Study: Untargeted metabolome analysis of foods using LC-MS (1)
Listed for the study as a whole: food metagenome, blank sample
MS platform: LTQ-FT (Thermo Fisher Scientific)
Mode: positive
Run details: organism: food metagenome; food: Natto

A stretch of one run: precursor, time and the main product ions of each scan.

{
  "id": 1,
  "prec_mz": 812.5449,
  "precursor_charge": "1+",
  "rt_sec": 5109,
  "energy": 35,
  "peak_list": [[796.742, 100.0], [795.941, 90.9], [694.584, 67.1], [742.766, 57.2], [768.289, 55.8], [502.056, 47.7], [795.102, 45.8], [682.576, 42.9], [734.568, 41.8], [724.518, 34.7], [640.312, 23.7], [303.182, 23.4], [416.135, 22.1], [658.764, 19.8], [738.349, 19.8], [766.471, 19.6], [764.584, 17.5], [793.410, 16.6]]
}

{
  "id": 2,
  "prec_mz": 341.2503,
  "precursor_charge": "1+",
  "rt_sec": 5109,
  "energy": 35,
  "peak_list": [[323.279, 100.0], [231.078, 5.0], [305.278, 4.0], [245.202, 3.1]]
}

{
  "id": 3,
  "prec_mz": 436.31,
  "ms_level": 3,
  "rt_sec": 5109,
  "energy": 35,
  "peak_list": [[393.214, 100.0], [418.541, 9.3], [232.107, 4.1]]
}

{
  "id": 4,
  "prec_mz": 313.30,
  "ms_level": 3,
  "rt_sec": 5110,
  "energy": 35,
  "peak_list": [[257.265, 100.0], [123.040, 31.1], [239.029, 30.3], [109.062, 15.2], [221.365, 13.0], [149.232, 11.6], [165.374, 10.6], [136.964, 10.6], [125.051, 10.3], [111.043, 8.7], [150.867, 8.3], [173.202, 5.9], [219.299, 5.4], [94.851, 4.9], [97.200, 4.3], [134.872, 3.9], [117.050, 3.7], [140.425, 3.6]]
}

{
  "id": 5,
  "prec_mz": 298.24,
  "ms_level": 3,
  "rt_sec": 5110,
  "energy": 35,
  "peak_list": [[252.319, 100.0], [270.079, 6.8], [150.949, 3.2]]
}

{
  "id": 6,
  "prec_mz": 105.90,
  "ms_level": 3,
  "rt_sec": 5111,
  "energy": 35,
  "peak_list": [[59.948, 100.0], [87.931, 15.2]]
}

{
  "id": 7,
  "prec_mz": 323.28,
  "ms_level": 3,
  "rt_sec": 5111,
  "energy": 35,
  "peak_list": [[305.193, 100.0], [183.096, 43.3], [247.311, 35.7], [295.342, 25.5], [245.259, 17.9], [267.217, 13.3], [197.202, 13.1], [185.063, 9.9], [277.237, 9.2], [155.205, 7.1], [143.055, 6.7], [205.131, 6.6], [275.213, 6.3], [211.084, 6.0], [279.591, 5.7], [179.114, 5.5], [161.006, 5.4], [146.974, 4.9]]
}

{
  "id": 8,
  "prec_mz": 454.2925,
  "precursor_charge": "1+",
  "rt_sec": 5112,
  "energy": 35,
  "peak_list": [[436.187, 100.0], [313.313, 46.1], [393.304, 3.6]]
}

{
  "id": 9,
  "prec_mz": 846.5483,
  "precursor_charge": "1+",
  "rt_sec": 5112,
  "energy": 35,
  "peak_list": [[799.565, 100.0], [828.553, 78.4], [395.238, 49.6], [657.004, 26.6], [673.736, 25.7], [583.349, 25.0], [634.598, 25.0], [794.220, 24.1], [810.484, 23.8], [800.458, 22.9], [809.413, 17.0], [784.438, 15.4], [251.799, 15.0], [400.198, 12.1], [792.535, 11.1], [668.720, 11.0], [685.706, 9.0], [728.832, 7.7]]
}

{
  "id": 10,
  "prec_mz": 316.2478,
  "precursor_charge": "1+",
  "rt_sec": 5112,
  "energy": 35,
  "peak_list": [[298.194, 100.0], [105.970, 73.9], [299.153, 16.5], [184.967, 7.6]]
}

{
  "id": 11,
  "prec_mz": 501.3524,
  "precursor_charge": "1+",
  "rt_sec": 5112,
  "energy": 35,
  "peak_list": [[371.203, 100.0], [370.170, 58.4], [484.233, 14.6], [483.302, 7.1], [343.174, 5.6], [384.297, 3.8], [385.417, 3.3], [342.228, 3.0]]
}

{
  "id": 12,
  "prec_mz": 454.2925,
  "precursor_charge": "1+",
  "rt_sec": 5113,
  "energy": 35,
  "peak_list": [[436.212, 100.0], [437.248, 89.5], [313.325, 51.8], [314.313, 31.6], [419.350, 17.6], [393.216, 5.6], [394.298, 3.2]]
}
